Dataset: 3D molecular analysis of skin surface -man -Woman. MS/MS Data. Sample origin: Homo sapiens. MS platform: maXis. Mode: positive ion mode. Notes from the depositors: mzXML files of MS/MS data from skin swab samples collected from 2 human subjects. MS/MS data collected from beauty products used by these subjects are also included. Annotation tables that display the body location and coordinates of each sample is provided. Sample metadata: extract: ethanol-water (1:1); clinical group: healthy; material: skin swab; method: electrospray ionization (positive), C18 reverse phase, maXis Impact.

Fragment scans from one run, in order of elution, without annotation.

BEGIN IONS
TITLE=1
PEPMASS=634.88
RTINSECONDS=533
144.71 27
158.96 22
158.97 21
224.71 25
226.87 24
226.95 76
294.94 20
299.19 23
311.30 19
362.93 43
402.64 21
431.91 27
434.65 20
460.92 23
498.90 100
499.90 21
566.88 66
567.89 22
583.38 28
631.33 21
631.45 23
631.57 41
632.43 59
632.57 37
632.58 32
632.85 29
633.33 19
634.90 37
END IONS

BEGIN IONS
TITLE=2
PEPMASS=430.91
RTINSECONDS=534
80.07 14
131.11 8
151.28 17
158.96 31
195.10 11
216.92 15
220.14 12
226.95 100
227.95 17
229.55 5
294.93 12
311.30 14
338.95 10
362.93 7
428.33 9
429.22 15
429.32 15
429.40 15
430.92 11
END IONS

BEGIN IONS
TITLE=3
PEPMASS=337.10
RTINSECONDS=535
78.33 13
81.26 12
142.38 14
170.15 11
185.19 13
189.94 20
191.22 8
192.30 10
198.18 13
220.02 13
226.22 13
231.90 12
234.01 17
240.24 15
242.58 11
248.17 11
268.26 14
305.48 17
321.31 26
322.31 9
322.34 8
323.32 10
331.47 15
335.23 13
336.72 12
337.10 100
337.16 16
337.20 11
END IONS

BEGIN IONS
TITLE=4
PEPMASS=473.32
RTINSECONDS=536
116.79 41
131.09 39
149.00 37
151.00 38
159.00 36
160.01 36
200.06 42
200.69 29
200.97 41
202.06 32
227.95 50
252.40 42
332.78 35
336.19 29
336.94 31
360.33 59
361.32 39
365.14 30
385.19 45
389.23 32
409.60 39
432.33 37
448.35 46
457.39 35
469.37 44
471.32 100
473.20 35
473.32 92
END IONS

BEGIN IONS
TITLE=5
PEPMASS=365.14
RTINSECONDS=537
81.29 6
112.21 3
134.62 3
154.64 4
158.96 9
159.97 1
160.96 5
182.89 3
190.33 2
207.52 3
209.49 5
226.95 23
227.43 2
287.49 5
299.18 2
299.95 3
319.77 3
323.11 7
363.24 4
363.29 4
365.14 100
365.25 4
365.50 2
END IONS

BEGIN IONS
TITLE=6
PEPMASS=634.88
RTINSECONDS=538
84.45 16
95.08 17
102.85 15
150.48 16
158.96 15
226.95 100
235.13 17
239.13 15
251.18 25
297.23 15
322.89 15
362.92 28
430.91 56
437.18 16
459.36 15
498.90 76
549.14 15
566.87 27
609.09 19
614.94 16
618.67 16
631.45 21
631.60 20
632.17 16
632.42 22
632.59 15
632.82 17
635.15 20
END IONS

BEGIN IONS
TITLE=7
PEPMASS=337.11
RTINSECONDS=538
97.23 6
108.61 7
132.98 12
148.04 9
152.15 9
157.29 9
180.93 8
198.37 10
226.94 8
229.10 6
235.13 12
240.23 7
249.11 7
270.97 7
280.23 8
303.30 11
312.59 8
320.19 12
321.32 8
322.34 8
323.78 6
328.57 7
333.98 6
334.31 7
335.15 19
335.17 11
336.78 6
337.10 100
END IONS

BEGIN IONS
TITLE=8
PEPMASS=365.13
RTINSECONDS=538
107.58 3
146.08 3
150.93 3
157.88 3
158.96 5
181.09 3
189.00 3
190.98 3
198.87 3
215.91 3
225.41 3
226.95 12
227.95 3
243.74 3
245.08 4
246.50 3
281.03 3
292.01 4
307.15 3
311.84 3
330.03 3
358.97 3
363.17 3
365.08 3
365.14 100
365.19 5
365.23 4
365.43 3
END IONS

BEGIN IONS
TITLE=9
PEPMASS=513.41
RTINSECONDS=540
102.96 15
131.28 13
171.01 12
226.95 40
242.92 34
254.76 13
263.12 22
266.17 11
266.47 5
293.11 14
296.55 13
443.43 22
444.82 11
501.08 13
510.35 22
511.32 17
513.33 8
513.41 100
513.71 7
END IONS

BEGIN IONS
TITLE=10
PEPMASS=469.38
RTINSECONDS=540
89.67 7
146.99 10
150.01 8
153.75 8
160.01 11
185.05 9
197.09 11
200.06 13
202.26 8
217.07 11
251.21 8
253.28 10
265.96 7
295.08 9
332.81 11
335.17 23
340.35 12
370.79 10
374.30 8
402.80 9
404.91 17
417.55 17
436.35 11
451.39 10
466.37 11
467.32 13
469.39 100
469.47 15
END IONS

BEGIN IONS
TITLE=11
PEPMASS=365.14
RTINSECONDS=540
75.35 7
105.03 9
108.74 6
125.48 4
158.96 7
162.87 5
190.98 6
196.10 6
196.27 6
198.80 8
226.95 28
227.95 9
228.96 7
252.88 9
256.42 9
276.80 6
277.06 6
291.28 7
309.46 9
352.61 9
355.15 7
362.37 5
363.23 7
363.49 4
364.95 7
365.08 8
365.13 100
365.19 9
END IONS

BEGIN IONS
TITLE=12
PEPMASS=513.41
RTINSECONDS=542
118.48 31
197.42 4
204.00 31
226.95 31
242.93 54
243.93 9
305.17 10
306.91 23
308.99 17
310.92 28
311.93 26
347.20 25
362.93 16
374.89 11
379.92 23
397.84 30
419.82 23
448.24 23
457.37 24
510.11 9
510.26 16
511.35 13
513.41 100
513.47 16
513.52 20
END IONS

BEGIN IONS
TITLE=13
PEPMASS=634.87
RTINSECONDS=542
112.24 20
125.52 22
158.96 17
169.94 25
185.24 20
226.95 80
227.95 20
242.21 19
310.16 19
325.16 19
350.86 20
362.92 53
363.93 18
422.94 19
430.91 75
498.90 100
499.91 33
566.89 44
566.99 18
567.73 18
590.08 17
600.87 18
609.40 19
631.35 19
631.43 18
631.56 17
632.58 17
634.87 35
END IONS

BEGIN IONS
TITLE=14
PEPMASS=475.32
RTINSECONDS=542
87.13 6
101.50 19
132.99 23
135.00 18
199.06 17
200.06 69
200.95 16
202.06 23
203.74 7
217.54 19
226.96 18
263.12 12
269.11 19
336.19 19
336.93 20
355.04 13
363.18 10
388.85 13
404.93 13
409.33 14
464.32 23
465.73 7
472.38 17
472.42 14
473.07 11
473.31 100
473.40 17
475.32 76
END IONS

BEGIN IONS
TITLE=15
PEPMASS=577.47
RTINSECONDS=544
184.89 40
186.73 29
194.08 37
205.56 10
226.17 13
226.95 31
237.11 30
239.14 35
239.60 18
239.93 41
244.87 26
273.02 23
273.04 10
274.26 32
320.63 24
338.12 41
365.14 29
411.37 48
430.92 39
465.74 21
570.83 25
572.48 17
573.84 29
573.98 34
575.20 47
575.42 30
575.48 22
577.48 100
END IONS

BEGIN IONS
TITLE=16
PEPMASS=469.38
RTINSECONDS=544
93.01 5
125.80 7
132.00 7
179.49 10
200.06 9
226.95 11
260.09 5
268.12 11
305.75 12
336.92 9
361.28 6
378.80 12
445.83 8
462.11 6
464.36 8
467.26 7
467.36 8
469.23 11
469.26 8
469.39 100
469.51 3
469.56 10
END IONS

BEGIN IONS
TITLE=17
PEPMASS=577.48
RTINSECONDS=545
158.64 21
226.95 22
263.12 16
295.25 18
350.94 16
354.87 20
365.12 16
365.17 20
373.23 18
381.30 15
381.33 15
438.92 14
439.89 17
442.86 14
445.31 12
538.27 20
550.80 19
569.50 16
574.50 12
575.38 19
575.46 16
575.52 13
577.20 11
577.36 30
577.41 25
577.48 100
577.58 15
577.87 27
END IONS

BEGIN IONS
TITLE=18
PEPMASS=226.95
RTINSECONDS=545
90.97 53
105.50 28
125.16 26
135.58 42
144.97 31
145.95 32
152.07 12
156.94 29
158.96 100
159.97 23
163.96 20
175.09 23
175.15 24
195.14 25
225.14 39
226.95 17
227.03 28
227.17 34
END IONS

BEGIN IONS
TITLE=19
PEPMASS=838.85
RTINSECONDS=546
134.71 28
184.64 23
226.95 61
227.95 26
285.93 25
310.06 25
362.94 23
365.13 24
400.19 25
430.92 46
560.14 22
634.88 26
688.14 27
702.86 31
770.90 25
788.93 27
795.82 26
802.84 24
806.74 23
808.00 22
816.83 32
817.43 28
818.81 25
825.14 27
826.12 32
835.57 32
837.21 25
838.84 100
END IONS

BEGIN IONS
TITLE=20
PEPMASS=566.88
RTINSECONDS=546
139.62 15
158.96 13
226.95 85
227.95 14
228.12 10
236.80 15
243.18 15
249.01 11
251.14 12
293.99 13
294.94 12
332.85 13
362.93 15
362.96 16
363.93 15
379.39 11
403.93 11
430.91 100
431.91 34
498.83 11
498.90 46
500.89 11
501.33 11
521.16 15
543.30 14
548.57 12
564.46 11
564.91 14
END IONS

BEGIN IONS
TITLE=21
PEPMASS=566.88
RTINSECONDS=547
115.50 11
120.08 12
158.96 24
222.90 15
226.95 64
229.36 10
229.52 12
230.92 10
250.52 11
299.02 12
362.93 45
430.91 100
430.97 13
431.90 20
433.93 11
474.34 10
498.92 17
502.04 13
515.25 14
535.51 16
547.61 13
563.50 15
564.25 12
564.51 12
564.61 15
564.80 16
566.52 16
566.90 15
END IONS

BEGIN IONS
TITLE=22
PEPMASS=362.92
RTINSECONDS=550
105.64 19
108.83 14
138.05 4
158.97 59
159.96 23
195.10 34
225.89 21
226.95 100
231.52 15
243.09 22
251.13 23
294.94 12
295.79 9
295.82 9
317.70 24
333.62 31
335.57 31
337.75 13
357.44 26
360.33 31
361.20 20
361.39 6
363.24 13
END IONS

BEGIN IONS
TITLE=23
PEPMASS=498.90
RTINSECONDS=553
75.06 6
86.88 13
140.59 4
158.96 10
206.68 5
211.86 7
226.66 7
226.95 100
226.98 10
227.17 5
228.95 8
252.87 4
277.18 8
287.37 14
290.03 7
293.92 9
294.95 8
320.86 6
323.64 5
362.27 11
362.92 20
363.93 5
429.15 10
430.91 10
497.39 7
END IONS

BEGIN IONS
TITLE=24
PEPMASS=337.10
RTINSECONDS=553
158.97 9
188.80 14
203.06 7
209.18 9
258.97 3
275.12 6
303.31 11
321.32 10
322.32 8
335.15 5
335.17 6
335.20 6
337.11 100
337.19 4
337.38 3
END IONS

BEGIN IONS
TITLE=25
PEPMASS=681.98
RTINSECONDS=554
297.28 18
311.29 15
312.30 14
320.88 17
337.13 13
365.15 12
366.14 12
368.23 12
478.08 13
542.09 14
596.14 14
645.47 15
645.95 13
652.96 13
658.15 14
666.18 13
667.11 14
678.56 14
678.87 14
679.45 14
679.52 19
679.95 22
679.98 13
680.13 14
680.45 13
681.61 15
681.99 100
682.13 13
END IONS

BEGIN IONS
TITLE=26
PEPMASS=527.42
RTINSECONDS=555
112.12 8
144.98 6
157.80 4
158.96 7
213.16 8
226.95 12
226.97 6
275.17 7
320.87 5
336.92 5
345.16 6
350.61 5
354.89 4
362.93 6
365.13 6
388.87 7
408.89 5
411.27 5
456.83 5
457.85 5
496.30 6
510.61 8
524.60 5
525.41 7
527.28 6
527.36 6
527.43 100
527.66 6
END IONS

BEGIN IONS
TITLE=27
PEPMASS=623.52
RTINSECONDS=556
158.97 18
216.93 28
225.66 18
226.96 25
227.23 20
237.25 33
289.88 24
297.32 22
311.30 18
311.77 30
315.18 25
352.90 20
354.89 18
362.92 20
365.14 32
420.88 24
421.90 27
430.94 22
508.24 20
592.39 19
614.96 22
621.32 30
621.41 21
621.55 20
621.91 30
621.97 33
623.47 25
623.52 100
END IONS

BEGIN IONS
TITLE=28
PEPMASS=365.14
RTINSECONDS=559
81.95 4
90.97 6
91.54 6
97.96 9
105.21 5
110.40 3
119.95 5
133.28 6
158.96 8
178.57 3
186.31 5
208.57 5
218.29 6
219.63 5
226.95 15
227.95 5
238.27 3
243.10 9
266.98 8
286.70 6
295.95 6
308.60 3
314.89 4
320.28 6
365.06 9
365.14 100
365.19 5
365.25 3
END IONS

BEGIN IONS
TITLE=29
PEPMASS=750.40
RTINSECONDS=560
189.16 17
220.10 15
226.95 22
252.88 26
269.09 16
326.67 16
333.07 25
357.59 17
401.18 21
434.92 22
446.90 16
518.15 15
563.38 16
566.46 18
585.48 19
677.32 23
680.51 16
682.01 16
693.35 36
694.36 20
695.22 17
709.38 100
710.38 40
710.62 19
711.39 61
712.38 19
737.80 21
750.49 22
END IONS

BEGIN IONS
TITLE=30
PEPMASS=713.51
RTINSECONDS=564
145.22 33
174.94 41
226.95 63
316.22 32
343.22 25
402.92 37
427.32 29
456.33 28
517.89 27
577.48 25
642.38 25
644.40 38
644.57 26
651.87 38
681.48 30
681.98 32
687.11 30
698.91 37
709.77 32
709.85 46
710.19 61
710.49 38
710.55 38
710.77 38
711.52 38
711.57 49
711.80 34
713.53 100
END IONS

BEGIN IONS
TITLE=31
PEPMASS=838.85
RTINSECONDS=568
101.65 18
226.95 100
227.94 19
257.02 24
294.22 18
294.93 26
362.92 63
364.92 20
399.32 20
430.92 44
433.93 22
437.21 19
498.91 30
515.57 26
634.88 26
702.86 59
703.86 18
740.03 22
747.53 25
770.15 28
770.85 46
801.07 19
802.75 20
833.19 24
834.56 19
834.63 22
838.57 22
838.84 83
END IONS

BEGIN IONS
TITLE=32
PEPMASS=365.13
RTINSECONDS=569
76.38 4
87.87 5
131.25 3
145.82 3
158.96 9
172.52 3
185.74 3
186.07 5
196.77 3
203.97 4
210.11 3
226.95 42
227.95 5
234.74 5
249.48 4
274.75 7
277.37 4
301.12 3
311.63 4
317.74 4
332.56 4
362.25 3
363.22 4
363.24 5
363.43 5
365.01 3
365.14 100
365.24 3
END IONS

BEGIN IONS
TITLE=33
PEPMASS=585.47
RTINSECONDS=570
175.95 25
226.95 90
243.36 12
243.95 19
309.28 28
310.90 19
311.92 15
352.91 26
362.93 22
363.94 31
368.13 16
379.88 15
383.19 21
390.58 29
447.91 24
472.77 11
517.64 36
582.72 23
582.83 9
583.54 33
585.47 100
585.53 30
585.59 5
585.71 14
END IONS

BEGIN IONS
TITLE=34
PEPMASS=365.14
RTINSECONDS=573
74.85 9
80.16 8
108.40 7
127.96 7
138.21 9
145.89 6
146.98 9
148.99 6
158.40 7
158.96 14
159.97 7
176.98 5
182.21 7
217.40 6
225.89 7
226.95 44
227.96 8
228.95 7
252.88 7
289.91 6
298.96 6
299.20 7
335.19 6
362.24 8
363.17 6
363.24 13
363.39 7
365.13 100
END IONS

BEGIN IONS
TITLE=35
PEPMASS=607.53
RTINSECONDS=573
138.03 18
158.96 20
165.48 16
189.27 17
200.96 18
271.76 19
309.28 23
318.86 18
365.14 20
372.18 21
384.52 18
390.71 20
395.70 20
447.89 19
470.90 18
498.90 18
504.05 19
569.39 23
590.64 27
603.89 22
604.41 16
605.51 41
605.75 20
605.81 23
607.18 22
607.30 16
607.44 22
607.52 100
END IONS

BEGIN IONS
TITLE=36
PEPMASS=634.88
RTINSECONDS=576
158.96 30
159.96 27
172.09 18
226.31 17
226.95 100
227.97 20
233.17 20
287.32 21
351.55 25
362.93 32
395.03 16
401.22 15
430.92 78
431.91 15
432.93 17
472.92 19
498.90 84
566.89 26
588.18 20
592.86 17
601.42 26
602.42 15
609.06 17
612.06 20
631.43 24
632.44 16
633.37 22
634.87 60
END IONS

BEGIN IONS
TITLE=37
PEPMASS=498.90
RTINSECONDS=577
95.21 10
118.80 5
123.54 9
133.09 15
149.63 10
158.96 8
161.25 8
198.65 11
211.13 11
226.95 100
227.33 4
227.95 11
228.95 10
229.48 8
247.91 6
250.46 13
252.88 9
294.94 16
362.92 37
368.34 5
388.86 5
430.91 12
430.95 12
435.17 10
442.90 7
495.77 8
496.33 5
497.39 9
END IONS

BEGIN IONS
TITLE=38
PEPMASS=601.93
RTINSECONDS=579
118.91 32
158.97 23
226.95 55
243.10 30
252.87 20
294.95 25
298.77 20
301.22 30
326.37 19
347.30 25
364.93 25
386.74 37
417.88 20
432.92 22
558.34 26
566.31 22
569.37 23
598.96 30
599.08 23
599.41 31
599.45 25
599.87 25
599.93 26
599.98 40
600.43 37
601.54 44
601.94 100
602.32 22
END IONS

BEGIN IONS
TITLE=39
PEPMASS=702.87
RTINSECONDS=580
120.37 11
159.37 12
179.34 12
226.95 100
227.00 12
227.95 13
228.97 13
362.92 28
365.14 44
430.91 62
431.92 13
432.92 18
498.91 17
524.44 13
566.89 68
567.91 12
568.85 15
568.89 21
634.88 24
649.65 15
652.40 13
662.45 13
666.43 12
667.43 12
673.95 14
701.03 17
702.87 33
703.00 13
END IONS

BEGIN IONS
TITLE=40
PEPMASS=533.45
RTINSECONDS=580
106.96 43
162.94 44
226.96 51
243.93 22
256.23 28
259.91 41
266.10 43
365.13 44
404.91 38
430.92 28
460.83 44
469.32 38
498.97 23
527.39 45
530.46 39
531.37 88
533.36 59
533.45 100
END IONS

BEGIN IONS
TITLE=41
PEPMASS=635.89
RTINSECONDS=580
158.96 30
226.95 100
227.95 12
228.99 13
362.93 30
365.15 11
383.35 11
417.94 14
420.88 13
430.92 52
431.92 20
431.97 11
465.21 12
480.63 12
498.90 95
498.95 14
499.91 27
566.88 28
587.99 11
598.38 12
599.42 18
601.41 11
601.94 12
607.22 14
607.44 16
632.99 14
633.43 11
635.52 24
END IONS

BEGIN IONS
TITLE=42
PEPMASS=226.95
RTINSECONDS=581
81.61 17
90.98 30
95.95 7
108.67 30
112.30 31
114.49 4
143.96 24
158.96 100
160.07 13
165.39 31
176.97 8
201.13 24
227.15 19
END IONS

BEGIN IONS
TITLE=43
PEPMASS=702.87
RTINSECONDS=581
111.55 18
158.96 23
223.10 18
226.95 99
228.95 18
283.26 18
314.30 19
320.87 18
362.92 18
430.91 100
498.91 34
566.89 82
634.87 42
654.10 18
661.54 18
662.90 22
684.70 21
685.96 22
689.21 20
699.39 18
699.43 18
699.52 18
700.47 29
700.76 22
700.93 19
701.16 21
702.49 24
702.86 35
END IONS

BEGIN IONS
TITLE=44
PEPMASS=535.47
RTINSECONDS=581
237.59 15
294.94 21
320.00 18
362.91 24
492.27 11
502.87 26
532.85 28
533.32 21
533.46 79
535.47 100
END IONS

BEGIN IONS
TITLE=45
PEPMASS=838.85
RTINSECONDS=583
101.09 23
158.96 17
226.95 100
266.59 18
293.21 18
294.94 30
362.93 46
363.92 23
422.88 18
430.91 56
458.24 24
498.90 29
590.14 17
659.99 21
702.86 51
728.89 18
775.04 18
775.66 17
780.80 17
793.17 18
824.00 22
827.26 22
834.55 22
834.62 27
836.03 18
838.57 22
838.64 18
838.83 86
END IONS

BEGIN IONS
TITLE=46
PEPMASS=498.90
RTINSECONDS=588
128.92 19
140.11 16
158.96 32
166.33 17
178.90 25
184.89 19
188.07 26
226.95 93
250.16 23
294.94 33
305.03 23
362.92 100
363.93 18
364.93 23
380.94 18
388.85 21
429.65 14
430.91 45
431.06 17
431.92 18
432.91 16
433.93 14
435.14 22
453.24 17
464.24 18
496.30 19
496.79 26
498.90 31
END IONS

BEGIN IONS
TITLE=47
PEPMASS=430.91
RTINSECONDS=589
82.94 7
94.57 8
100.24 11
111.56 9
115.61 6
157.78 9
158.98 8
162.95 6
164.99 6
176.60 10
190.52 6
195.65 7
208.43 8
216.07 10
226.87 9
226.95 100
227.95 10
227.97 10
228.95 10
294.93 14
318.85 7
361.23 7
362.56 12
362.92 16
366.13 9
428.36 7
429.30 9
431.26 10
END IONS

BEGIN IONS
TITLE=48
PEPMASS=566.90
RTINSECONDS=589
78.05 21
111.99 23
113.71 19
154.43 22
158.96 19
176.81 26
226.95 71
227.96 15
283.27 15
294.95 27
313.46 18
351.90 15
362.92 35
430.77 28
430.91 100
430.98 18
431.91 25
432.88 15
432.92 22
481.31 18
498.90 17
511.03 15
562.55 21
563.49 18
564.39 24
565.27 16
566.89 37
566.92 21
END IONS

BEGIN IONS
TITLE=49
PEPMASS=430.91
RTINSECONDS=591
118.65 6
140.44 3
148.97 7
151.10 9
158.97 26
161.48 7
211.70 9
226.57 7
226.85 2
226.95 100
226.99 6
227.95 5
228.01 5
229.44 4
231.87 3
245.04 6
252.88 6
278.26 2
282.31 4
294.93 10
311.29 4
362.92 10
362.95 6
363.54 2
429.31 6
430.91 14
431.20 4
431.24 8
END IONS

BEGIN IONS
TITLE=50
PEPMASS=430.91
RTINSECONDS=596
115.13 7
119.26 4
130.97 3
138.28 7
138.77 4
158.96 18
184.84 10
223.07 3
226.95 100
226.99 6
227.43 5
227.95 14
228.55 3
228.95 9
229.95 6
237.36 5
294.94 19
311.29 3
316.89 6
320.88 8
362.92 14
362.97 3
363.24 7
366.06 6
374.34 7
388.24 5
428.22 9
431.27 7
END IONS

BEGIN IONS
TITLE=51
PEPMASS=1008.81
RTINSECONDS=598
132.72 19
139.78 24
226.95 25
294.94 23
362.92 27
363.94 21
481.12 15
566.89 25
604.87 17
634.88 21
702.86 27
800.78 14
802.77 17
820.79 21
838.84 19
906.85 24
907.84 20
922.84 18
940.79 22
941.31 22
943.09 28
945.70 14
974.80 17
975.67 18
1004.34 15
1006.80 16
1008.81 100
1009.13 17
END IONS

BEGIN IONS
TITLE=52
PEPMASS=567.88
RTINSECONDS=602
96.63 20
226.95 100
311.26 23
331.26 4
375.11 17
430.91 42
433.04 20
565.38 19
END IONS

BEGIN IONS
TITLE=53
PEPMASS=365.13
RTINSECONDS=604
99.98 6
153.66 27
158.97 19
199.45 16
290.77 50
293.90 30
294.53 36
365.14 100
365.19 43
END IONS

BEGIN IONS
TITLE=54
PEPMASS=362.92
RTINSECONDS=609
76.75 41
105.04 34
163.70 28
186.83 43
226.95 100
227.07 12
227.41 22
227.95 30
234.10 40
355.18 18
363.18 49
363.25 46
END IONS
